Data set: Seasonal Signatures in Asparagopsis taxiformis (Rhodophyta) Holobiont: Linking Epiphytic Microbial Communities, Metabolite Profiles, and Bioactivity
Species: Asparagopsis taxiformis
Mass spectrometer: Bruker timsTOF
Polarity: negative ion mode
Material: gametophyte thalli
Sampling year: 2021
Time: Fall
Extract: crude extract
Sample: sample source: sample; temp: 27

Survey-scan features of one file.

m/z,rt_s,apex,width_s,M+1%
587.339,660,3.6e4,27,42
239.078,660,3.2e4,84,17
365.164,660,1.4e4,80,28
117.929,660,1.1e4,48,-
825.571,660,7.0e3,17,49
569.328,660,6.4e3,23,44
578.269,660,5.4e3,17,35
716.611,660,5.3e3,72,-
893.493,660,5.1e3,17,56
537.393,660,4.2e3,34,40
689.580,662,3.7e4,81,-
551.362,662,1.9e4,57,47
423.420,662,1.2e4,39,32
380.714,662,1.1e4,47,-
552.462,662,9.4e3,8,43
729.625,662,4.6e3,53,67
501.413,662,4.5e3,61,38
741.477,662,4.1e3,7,-
493.389,664,1.2e4,7,-
648.310,664,1.1e4,10,33
100.934,664,7.6e3,96,-
668.318,664,6.9e3,10,36
479.374,664,6.1e3,7,-
662.327,664,5.1e3,8,-
871.457,664,4.7e3,23,59
116.928,666,8.8e4,52,-
709.406,666,6.2e3,6,-
691.396,666,5.9e3,6,-
161.100,666,5.3e3,54,-
114.934,666,5.1e3,52,-
311.295,667,3.5e4,7,-
216.833,667,7.6e3,19,-
218.831,667,4.6e3,18,-
673.507,668,1.6e4,7,44
767.494,668,8.2e3,7,51
692.263,668,6.3e3,6,-
841.531,668,6.1e3,7,59
855.546,668,4.6e3,7,-
564.343,670,5.8e3,6,-
781.509,670,4.9e3,8,48
919.452,670,4.8e3,23,52
214.835,670,4.3e3,18,-
434.308,671,6.8e4,7,27
337.311,671,1.8e4,8,22
343.020,671,9.8e3,7,-
720.294,676,5.0e3,7,-
473.295,677,1.2e4,6,30
485.322,677,7.6e3,8,-
497.340,677,5.6e3,8,-
481.331,677,5.5e3,7,-
483.347,679,5.6e4,7,36
460.343,679,3.0e4,7,29
185.061,679,1.6e4,7,-
519.324,679,6.6e3,7,36
640.288,679,5.3e3,6,-
282.280,682,2.5e4,10,22
672.273,682,5.1e3,11,36
686.308,683,1.5e5,10,31
700.324,683,4.2e4,10,33
516.288,683,5.0e3,11,-
676.279,684,1.1e4,12,29
298.239,684,5.5e3,8,-
483.325,689,1.6e4,8,34
497.340,690,2.1e4,7,32
997.610,695,7.5e3,9,64
983.594,695,6.7e3,10,61
973.566,695,4.2e3,11,45
695.427,696,4.7e3,10,47
154.947,697,4.0e3,25,-
237.916,700,5.6e3,15,-
122.969,701,1.3e4,11,-
318.885,701,6.4e3,9,-
118.925,701,5.7e3,14,-
240.908,701,4.7e3,14,-
376.856,701,4.6e3,13,-
172.958,701,4.1e3,23,-
238.912,702,1.8e4,15,-
236.916,703,3.3e4,15,-
276.875,703,8.8e3,15,-
178.945,703,5.9e3,12,-
136.892,703,5.6e3,19,-
134.895,704,1.6e4,21,-
246.898,714,4.5e3,18,-
352.862,718,4.6e3,47,-
116.928,726,8.1e4,52,-
506.832,727,9.5e3,24,-
194.906,728,2.6e4,61,-
162.960,728,4.0e3,36,-
117.929,729,1.0e4,52,-
824.725,729,5.5e3,18,-
144.975,731,1.6e4,33,-
206.950,731,1.3e4,41,-
188.939,732,3.0e4,41,-
334.896,732,3.0e4,31,-
228.932,732,2.2e4,38,-
100.986,732,1.3e4,34,-
347.887,732,9.7e3,22,-
416.842,732,4.6e3,34,-
400.868,733,3.7e4,24,8
612.797,733,9.8e3,21,-
367.883,733,9.3e3,21,21
718.761,733,4.4e3,20,-
294.904,734,2.2e4,33,-
440.860,734,1.5e4,25,-
546.825,734,4.6e3,22,-
141.017,734,4.5e3,119,-
195.906,735,4.6e3,52,-
350.870,735,4.1e3,38,-
312.914,736,1.1e4,32,-
370.872,742,4.0e3,34,-
224.916,752,4.3e3,54,-
264.909,757,4.7e3,35,-
176.936,784,6.8e3,42,-
144.975,815,5.9e3,32,-
100.986,818,5.9e3,42,-
144.965,821,4.1e3,13,-
312.914,822,5.3e3,34,-
239.078,823,3.2e4,9,15
261.060,823,7.5e3,10,-
221.067,823,5.7e3,9,-
301.052,823,4.3e3,10,-
293.176,826,5.5e4,7,19
236.105,826,1.7e4,6,19
221.155,826,1.2e4,5,-
220.147,826,6.0e3,6,-
315.158,826,4.8e3,6,-
228.932,828,1.5e4,36,-
188.939,829,2.5e4,40,-
294.904,829,1.1e4,34,-
206.950,829,1.0e4,40,-
122.968,829,8.8e3,40,-
334.896,830,1.2e4,34,-
400.868,830,9.0e3,31,-
440.860,830,4.8e3,27,-
277.184,835,6.6e3,6,-
204.913,835,4.3e3,40,-
235.122,836,1.2e4,5,20
221.155,836,7.9e3,5,-
292.192,836,4.8e3,5,-
291.200,840,4.5e3,6,-
306.199,862,4.3e3,34,-
365.164,863,8.6e3,31,-
467.286,865,5.2e3,39,40
533.406,865,4.6e3,31,-
305.198,866,1.9e4,36,-
329.288,867,1.8e4,37,28
473.385,867,1.1e4,31,41
389.309,867,1.0e4,34,-
408.268,867,7.7e3,39,-
443.242,869,1.1e4,29,-
509.361,869,6.6e3,28,-
407.265,870,2.5e4,40,-
445.239,871,5.1e3,27,-
205.160,879,4.0e4,8,15
227.202,885,2.5e4,6,15
